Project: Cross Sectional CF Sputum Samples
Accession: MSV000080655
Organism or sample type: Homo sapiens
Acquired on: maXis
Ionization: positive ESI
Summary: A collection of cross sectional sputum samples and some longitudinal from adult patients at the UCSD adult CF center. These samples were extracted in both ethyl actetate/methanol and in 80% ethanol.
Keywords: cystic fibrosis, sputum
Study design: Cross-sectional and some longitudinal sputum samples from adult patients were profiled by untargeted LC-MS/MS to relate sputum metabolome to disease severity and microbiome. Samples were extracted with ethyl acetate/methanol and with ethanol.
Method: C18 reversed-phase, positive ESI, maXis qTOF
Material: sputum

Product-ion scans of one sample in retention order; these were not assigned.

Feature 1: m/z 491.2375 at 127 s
| m/z | rel. int. |
|---|---|
| 101.0398 | 544 |
| 115.0544 | 627 |
| 127.0553 | 644 |
| 214.1150 | 757 |
| 283.1478 | 674 |
| 289.1381 | 999 |
| 297.1454 | 709 |
| 363.1263 | 620 |
| 439.2266 | 715 |
| 451.2259 | 686 |

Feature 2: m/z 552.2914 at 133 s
| m/z | rel. int. |
|---|---|
| 129.0714 | 350 |
| 155.0532 | 422 |
| 157.0705 | 999 |
| 176.0807 | 153 |
| 185.0701 | 249 |
| 244.1112 | 319 |
| 245.1155 | 161 |
| 283.1584 | 246 |
| 380.2101 | 190 |
| 453.2422 | 210 |

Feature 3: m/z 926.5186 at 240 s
| m/z | rel. int. |
|---|---|
| 168.0179 | 56 |
| 214.9957 | 54 |
| 347.1641 | 55 |
| 404.2092 | 56 |
| 624.7761 | 54 |
| 635.1592 | 60 |
| 922.0102 | 999 |
| 922.1259 | 74 |
| 923.0131 | 614 |
| 924.0214 | 127 |

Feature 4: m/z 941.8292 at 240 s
| m/z | rel. int. |
|---|---|
| 168.0241 | 999 |
| 178.1833 | 801 |
| 185.1099 | 728 |
| 187.1198 | 765 |
| 231.0681 | 814 |
| 274.0689 | 666 |
| 323.1148 | 814 |
| 467.5616 | 703 |
| 694.8985 | 715 |
| 773.3805 | 728 |

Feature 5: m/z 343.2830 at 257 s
| m/z | rel. int. |
|---|---|
| 95.0486 | 154 |
| 96.9189 | 103 |
| 98.9538 | 94 |
| 104.9977 | 101 |
| 135.0126 | 94 |
| 147.0527 | 120 |
| 163.0766 | 125 |
| 215.0046 | 98 |
| 240.2133 | 999 |
| 241.2172 | 359 |

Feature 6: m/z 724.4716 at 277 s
| m/z | rel. int. |
|---|---|
| 136.0498 | 113 |
| 155.0438 | 363 |
| 184.0477 | 246 |
| 241.0874 | 197 |
| 337.2646 | 120 |
| 344.7020 | 119 |
| 345.1303 | 119 |
| 437.1854 | 999 |
| 438.1924 | 525 |
| 682.5510 | 117 |

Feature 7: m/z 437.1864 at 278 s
| m/z | rel. int. |
|---|---|
| 97.0306 | 106 |
| 98.9529 | 97 |
| 99.0825 | 110 |
| 120.0504 | 131 |
| 253.0870 | 103 |
| 303.1006 | 92 |
| 356.2502 | 104 |
| 376.2553 | 110 |
| 434.6505 | 117 |
| 437.1845 | 999 |

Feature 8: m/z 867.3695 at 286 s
| m/z | rel. int. |
|---|---|
| 192.1053 | 24 |
| 195.1013 | 24 |
| 333.8593 | 23 |
| 424.1990 | 25 |
| 437.1895 | 50 |
| 453.1605 | 999 |
| 454.1637 | 334 |
| 455.1654 | 163 |
| 456.1668 | 33 |
| 466.2689 | 24 |

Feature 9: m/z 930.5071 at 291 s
| m/z | rel. int. |
|---|---|
| 86.0566 | 53 |
| 146.9548 | 76 |
| 437.1806 | 96 |
| 438.1927 | 101 |
| 457.2283 | 239 |
| 516.3001 | 999 |
| 517.1652 | 138 |
| 517.3007 | 288 |
| 518.3126 | 80 |
| 576.2424 | 58 |

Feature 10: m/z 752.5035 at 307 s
| m/z | rel. int. |
|---|---|
| 184.0504 | 298 |
| 185.0541 | 152 |
| 337.0936 | 959 |
| 337.2614 | 113 |
| 338.2907 | 340 |
| 339.2814 | 156 |
| 361.2583 | 212 |
| 437.1844 | 999 |
| 438.1884 | 433 |
| 439.1938 | 242 |

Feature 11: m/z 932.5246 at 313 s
| m/z | rel. int. |
|---|---|
| 76.9986 | 117 |
| 104.0746 | 229 |
| 339.2758 | 131 |
| 438.1944 | 95 |
| 454.2813 | 139 |
| 459.2366 | 245 |
| 459.2894 | 95 |
| 460.2415 | 102 |
| 518.3145 | 999 |
| 519.3228 | 270 |

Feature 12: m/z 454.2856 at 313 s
| m/z | rel. int. |
|---|---|
| 95.0466 | 77 |
| 123.9840 | 75 |
| 140.0409 | 78 |
| 154.9844 | 100 |
| 239.2109 | 125 |
| 257.2256 | 126 |
| 275.2465 | 148 |
| 282.2633 | 312 |
| 313.2589 | 999 |
| 314.2606 | 223 |

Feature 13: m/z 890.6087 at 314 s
| m/z | rel. int. |
|---|---|
| 104.0716 | 98 |
| 184.0513 | 130 |
| 341.2922 | 130 |
| 459.2439 | 158 |
| 496.3286 | 129 |
| 518.3142 | 999 |
| 518.4037 | 127 |
| 519.3181 | 320 |
| 627.5289 | 151 |
| 628.5734 | 92 |

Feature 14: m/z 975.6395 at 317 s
| m/z | rel. int. |
|---|---|
| 104.0735 | 153 |
| 184.0493 | 470 |
| 485.2578 | 155 |
| 496.3342 | 999 |
| 497.3327 | 199 |
| 518.3044 | 172 |
| 522.3468 | 447 |
| 523.3442 | 343 |
| 544.3329 | 575 |
| 545.3381 | 298 |

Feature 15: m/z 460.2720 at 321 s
| m/z | rel. int. |
|---|---|
| 112.0062 | 128 |
| 176.8242 | 116 |
| 176.9682 | 664 |
| 194.9792 | 207 |
| 266.2622 | 141 |
| 282.1115 | 148 |
| 417.2268 | 999 |
| 418.2308 | 153 |
| 419.2441 | 228 |
| 437.1815 | 118 |

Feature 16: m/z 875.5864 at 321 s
| m/z | rel. int. |
|---|---|
| 184.0484 | 317 |
| 266.2691 | 103 |
| 284.2779 | 150 |
| 337.0924 | 80 |
| 420.2784 | 170 |
| 421.2818 | 72 |
| 438.2899 | 999 |
| 439.2906 | 228 |
| 485.2551 | 89 |
| 544.3267 | 190 |

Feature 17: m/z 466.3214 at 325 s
| m/z | rel. int. |
|---|---|
| 95.0466 | 150 |
| 98.9497 | 142 |
| 111.9642 | 100 |
| 154.9853 | 139 |
| 155.0527 | 104 |
| 172.9938 | 127 |
| 292.2874 | 999 |
| 293.2902 | 191 |
| 310.2950 | 272 |
| 327.2776 | 126 |

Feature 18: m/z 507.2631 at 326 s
| m/z | rel. int. |
|---|---|
| 86.0584 | 319 |
| 97.0688 | 311 |
| 176.9692 | 325 |
| 184.0505 | 999 |
| 194.9783 | 330 |
| 313.2583 | 463 |
| 327.2699 | 229 |
| 339.2710 | 388 |
| 365.2997 | 177 |
| 447.2104 | 259 |

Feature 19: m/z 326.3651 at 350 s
| m/z | rel. int. |
|---|---|
| 76.9463 | 37 |
| 132.0623 | 35 |
| 149.0583 | 30 |
| 160.0742 | 33 |
| 164.2059 | 34 |
| 184.1835 | 118 |
| 186.1988 | 491 |
| 187.2007 | 94 |
| 301.0143 | 34 |
| 326.3651 | 999 |

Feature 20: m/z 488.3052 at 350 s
| m/z | rel. int. |
|---|---|
| 176.9683 | 708 |
| 194.9838 | 339 |
| 365.2950 | 132 |
| 366.2922 | 120 |
| 427.2498 | 230 |
| 428.2518 | 127 |
| 445.2630 | 999 |
| 446.2648 | 265 |
| 447.2838 | 163 |
| 488.3039 | 154 |

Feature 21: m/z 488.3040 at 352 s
| m/z | rel. int. |
|---|---|
| 96.0535 | 112 |
| 176.9677 | 374 |
| 194.9830 | 150 |
| 226.2362 | 160 |
| 365.2882 | 155 |
| 427.2441 | 132 |
| 428.2524 | 112 |
| 445.2574 | 999 |
| 446.2599 | 253 |
| 447.2695 | 150 |

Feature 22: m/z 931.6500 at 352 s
| m/z | rel. int. |
|---|---|
| 105.0364 | 164 |
| 184.0487 | 292 |
| 270.2946 | 351 |
| 294.3000 | 223 |
| 448.3107 | 145 |
| 466.3203 | 999 |
| 467.3225 | 580 |
| 782.5772 | 267 |
| 784.5901 | 198 |
| 792.6010 | 198 |

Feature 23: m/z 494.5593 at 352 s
| m/z | rel. int. |
|---|---|
| 83.0467 | 52 |
| 85.0631 | 52 |
| 89.0224 | 50 |
| 98.9538 | 51 |
| 184.0486 | 68 |
| 223.2004 | 50 |
| 270.2985 | 48 |
| 279.2838 | 56 |
| 320.3188 | 72 |
| 494.5600 | 999 |

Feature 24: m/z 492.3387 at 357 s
| m/z | rel. int. |
|---|---|
| 98.9485 | 176 |
| 143.0989 | 90 |
| 270.2981 | 160 |
| 320.3178 | 999 |
| 320.3873 | 142 |
| 321.3208 | 177 |
| 338.3304 | 362 |
| 339.3378 | 104 |
| 474.3228 | 187 |
| 475.3241 | 94 |

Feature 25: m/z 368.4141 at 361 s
| m/z | rel. int. |
|---|---|
| 95.0506 | 93 |
| 109.0691 | 80 |
| 133.0789 | 91 |
| 163.1327 | 87 |
| 197.0754 | 79 |
| 282.2023 | 103 |
| 324.3171 | 220 |
| 325.3168 | 90 |
| 326.2857 | 80 |
| 368.4138 | 999 |

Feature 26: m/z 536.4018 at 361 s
| m/z | rel. int. |
|---|---|
| 104.0736 | 315 |
| 105.0753 | 185 |
| 176.9678 | 267 |
| 184.0500 | 427 |
| 194.9794 | 207 |
| 264.2523 | 902 |
| 265.2653 | 183 |
| 270.2624 | 999 |
| 282.2642 | 227 |
| 534.3813 | 190 |

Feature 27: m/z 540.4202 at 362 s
| m/z | rel. int. |
|---|---|
| 169.0611 | 282 |
| 176.9708 | 72 |
| 184.0501 | 85 |
| 197.0609 | 114 |
| 264.2520 | 248 |
| 265.2487 | 119 |
| 270.2628 | 999 |
| 271.2654 | 81 |
| 282.2611 | 77 |
| 540.4207 | 300 |

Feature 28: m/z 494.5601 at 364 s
| m/z | rel. int. |
|---|---|
| 137.1117 | 21 |
| 184.0499 | 19 |
| 242.2339 | 20 |
| 242.2658 | 29 |
| 244.1593 | 19 |
| 270.2971 | 32 |
| 293.2321 | 18 |
| 320.3194 | 32 |
| 492.5425 | 25 |
| 494.5590 | 999 |

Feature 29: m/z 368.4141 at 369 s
| m/z | rel. int. |
|---|---|
| 80.0530 | 66 |
| 109.0681 | 92 |
| 123.0584 | 82 |
| 139.0067 | 53 |
| 225.0610 | 56 |
| 267.1040 | 50 |
| 269.0245 | 64 |
| 281.1983 | 59 |
| 324.3131 | 188 |
| 368.4160 | 999 |

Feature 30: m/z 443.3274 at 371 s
| m/z | rel. int. |
|---|---|
| 86.0619 | 137 |
| 136.9094 | 118 |
| 171.0795 | 116 |
| 171.1129 | 497 |
| 298.2956 | 320 |
| 298.3316 | 112 |
| 311.2712 | 159 |
| 342.1198 | 126 |
| 404.3741 | 120 |
| 443.3237 | 999 |

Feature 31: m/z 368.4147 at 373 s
| m/z | rel. int. |
|---|---|
| 85.0651 | 101 |
| 93.0296 | 76 |
| 99.0786 | 108 |
| 121.0394 | 80 |
| 175.0998 | 104 |
| 180.0862 | 96 |
| 188.0351 | 101 |
| 263.2125 | 90 |
| 324.3156 | 123 |
| 368.4154 | 999 |

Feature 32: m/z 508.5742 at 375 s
| m/z | rel. int. |
|---|---|
| 91.9852 | 102 |
| 98.0659 | 99 |
| 256.2503 | 209 |
| 256.2787 | 126 |
| 278.1656 | 102 |
| 279.1080 | 100 |
| 326.3250 | 104 |
| 347.1718 | 107 |
| 506.5591 | 123 |
| 508.5730 | 999 |

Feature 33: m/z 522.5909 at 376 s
| m/z | rel. int. |
|---|---|
| 85.0632 | 20 |
| 177.0811 | 21 |
| 184.0513 | 54 |
| 219.1625 | 27 |
| 270.2668 | 36 |
| 270.3019 | 27 |
| 283.2429 | 28 |
| 506.2219 | 20 |
| 520.5743 | 87 |
| 522.5905 | 999 |

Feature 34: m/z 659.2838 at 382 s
| m/z | rel. int. |
|---|---|
| 184.0519 | 36 |
| 315.1634 | 38 |
| 315.2693 | 36 |
| 391.2022 | 39 |
| 495.2579 | 68 |
| 583.2415 | 83 |
| 584.2477 | 52 |
| 639.3090 | 46 |
| 656.6270 | 55 |
| 659.2849 | 999 |

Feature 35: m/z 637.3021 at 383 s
| m/z | rel. int. |
|---|---|
| 268.2822 | 163 |
| 337.0099 | 341 |
| 339.2937 | 152 |
| 393.0741 | 319 |
| 469.1123 | 251 |
| 525.1752 | 313 |
| 526.1784 | 139 |
| 527.1775 | 165 |
| 581.2358 | 999 |
| 582.2322 | 196 |

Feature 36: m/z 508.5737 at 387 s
| m/z | rel. int. |
|---|---|
| 98.0657 | 39 |
| 147.0697 | 47 |
| 254.2681 | 42 |
| 256.2473 | 84 |
| 257.2791 | 92 |
| 270.9678 | 38 |
| 284.2764 | 50 |
| 454.3144 | 38 |
| 506.5612 | 67 |
| 508.5742 | 999 |

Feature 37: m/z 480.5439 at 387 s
| m/z | rel. int. |
|---|---|
| 133.0606 | 48 |
| 154.9835 | 46 |
| 162.0829 | 43 |
| 184.1241 | 48 |
| 228.2104 | 64 |
| 242.2632 | 54 |
| 256.2788 | 45 |
| 284.2800 | 45 |
| 471.6763 | 42 |
| 480.5426 | 999 |

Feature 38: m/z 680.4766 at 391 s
| m/z | rel. int. |
|---|---|
| 184.0466 | 544 |
| 439.1968 | 202 |
| 495.2563 | 469 |
| 496.2714 | 289 |
| 551.3249 | 999 |
| 552.3219 | 328 |
| 607.3894 | 685 |
| 608.3897 | 211 |
| 609.3942 | 242 |
| 663.4489 | 446 |

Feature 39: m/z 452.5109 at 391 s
| m/z | rel. int. |
|---|---|
| 86.0603 | 94 |
| 102.0559 | 114 |
| 169.0516 | 74 |
| 187.0113 | 77 |
| 188.0241 | 75 |
| 192.1606 | 96 |
| 257.2887 | 78 |
| 263.2995 | 117 |
| 339.3342 | 91 |
| 452.5091 | 999 |

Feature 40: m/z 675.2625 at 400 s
| m/z | rel. int. |
|---|---|
| 109.0630 | 137 |
| 150.0093 | 135 |
| 184.0491 | 618 |
| 184.0839 | 131 |
| 407.1358 | 607 |
| 541.1841 | 131 |
| 576.3625 | 133 |
| 607.3966 | 137 |
| 655.2786 | 139 |
| 675.2619 | 999 |

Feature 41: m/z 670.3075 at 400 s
| m/z | rel. int. |
|---|---|
| 85.0634 | 176 |
| 133.0378 | 141 |
| 139.0841 | 147 |
| 311.2793 | 183 |
| 409.0446 | 240 |
| 541.1552 | 167 |
| 597.2145 | 999 |
| 598.2239 | 253 |
| 653.2812 | 620 |
| 654.2862 | 400 |

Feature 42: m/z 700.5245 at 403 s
| m/z | rel. int. |
|---|---|
| 184.0517 | 332 |
| 261.2454 | 110 |
| 279.2552 | 204 |
| 337.2616 | 999 |
| 338.2650 | 259 |
| 339.2775 | 191 |
| 364.2525 | 137 |
| 365.2537 | 115 |
| 385.1473 | 112 |
| 386.1435 | 83 |

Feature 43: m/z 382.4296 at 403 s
| m/z | rel. int. |
|---|---|
| 96.0147 | 97 |
| 109.0682 | 112 |
| 110.0745 | 89 |
| 130.8564 | 88 |
| 168.0888 | 91 |
| 171.1209 | 104 |
| 186.2000 | 89 |
| 207.0826 | 97 |
| 214.2351 | 106 |
| 382.4312 | 999 |

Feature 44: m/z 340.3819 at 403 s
| m/z | rel. int. |
|---|---|
| 158.0282 | 88 |
| 184.0945 | 110 |
| 212.1081 | 77 |
| 242.1444 | 87 |
| 253.8467 | 116 |
| 284.1829 | 93 |
| 296.1347 | 103 |
| 296.2734 | 98 |
| 338.3242 | 75 |
| 340.3812 | 999 |

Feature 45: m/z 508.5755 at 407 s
| m/z | rel. int. |
|---|---|
| 95.0507 | 32 |
| 256.2471 | 97 |
| 256.2808 | 35 |
| 270.2978 | 51 |
| 284.2770 | 36 |
| 315.1710 | 30 |
| 337.1428 | 23 |
| 355.2809 | 30 |
| 377.2577 | 30 |
| 508.5761 | 999 |

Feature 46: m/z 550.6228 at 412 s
| m/z | rel. int. |
|---|---|
| 83.0485 | 63 |
| 266.2692 | 67 |
| 270.2618 | 439 |
| 271.2690 | 114 |
| 288.2761 | 69 |
| 298.2899 | 140 |
| 301.1282 | 62 |
| 309.2662 | 383 |
| 507.7215 | 66 |
| 550.6231 | 999 |

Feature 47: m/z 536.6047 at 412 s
| m/z | rel. int. |
|---|---|
| 97.0639 | 62 |
| 173.9807 | 63 |
| 195.1014 | 62 |
| 253.2546 | 64 |
| 264.2524 | 134 |
| 282.2643 | 159 |
| 283.2672 | 135 |
| 299.2926 | 85 |
| 534.5793 | 66 |
| 536.6027 | 999 |

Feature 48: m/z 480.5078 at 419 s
| m/z | rel. int. |
|---|---|
| 103.9510 | 61 |
| 107.0515 | 63 |
| 111.0488 | 68 |
| 228.2109 | 152 |
| 256.2445 | 254 |
| 257.2509 | 80 |
| 284.2921 | 70 |
| 312.3181 | 71 |
| 465.5181 | 81 |
| 480.5093 | 999 |

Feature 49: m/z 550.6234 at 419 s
| m/z | rel. int. |
|---|---|
| 85.0229 | 60 |
| 270.2602 | 86 |
| 270.2922 | 81 |
| 298.3347 | 58 |
| 424.3097 | 52 |
| 469.4208 | 56 |
| 497.2780 | 126 |
| 498.2813 | 128 |
| 548.6036 | 91 |
| 550.6229 | 999 |

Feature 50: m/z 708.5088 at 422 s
| m/z | rel. int. |
|---|---|
| 86.0584 | 66 |
| 184.0503 | 999 |
| 185.0504 | 78 |
| 495.2625 | 141 |
| 551.3243 | 291 |
| 552.3279 | 112 |
| 607.3864 | 371 |
| 608.3862 | 98 |
| 663.4515 | 196 |
| 664.4583 | 93 |

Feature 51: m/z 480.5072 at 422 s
| m/z | rel. int. |
|---|---|
| 116.0770 | 45 |
| 121.1487 | 43 |
| 172.9959 | 40 |
| 228.2143 | 40 |
| 229.2130 | 40 |
| 256.2449 | 199 |
| 261.8753 | 43 |
| 282.2979 | 57 |
| 311.2812 | 63 |
| 480.5066 | 999 |

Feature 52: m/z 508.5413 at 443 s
| m/z | rel. int. |
|---|---|
| 88.0362 | 74 |
| 153.0979 | 56 |
| 240.2603 | 62 |
| 256.2472 | 56 |
| 282.2824 | 76 |
| 284.2752 | 77 |
| 312.3127 | 62 |
| 328.2162 | 78 |
| 449.2136 | 65 |
| 508.5401 | 999 |

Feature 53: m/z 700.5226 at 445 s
| m/z | rel. int. |
|---|---|
| 121.0675 | 173 |
| 184.0479 | 755 |
| 265.2393 | 242 |
| 337.2623 | 999 |
| 338.2635 | 395 |
| 339.2751 | 396 |
| 340.2812 | 192 |
| 364.2502 | 194 |
| 559.5154 | 228 |
| 561.5195 | 231 |

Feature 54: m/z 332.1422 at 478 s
| m/z | rel. int. |
|---|---|
| 105.0001 | 190 |
| 106.0068 | 116 |
| 110.0347 | 122 |
| 149.0333 | 999 |
| 149.0802 | 130 |
| 150.0352 | 298 |
| 160.9407 | 124 |
| 179.0230 | 144 |
| 181.0157 | 120 |
| 214.9550 | 107 |
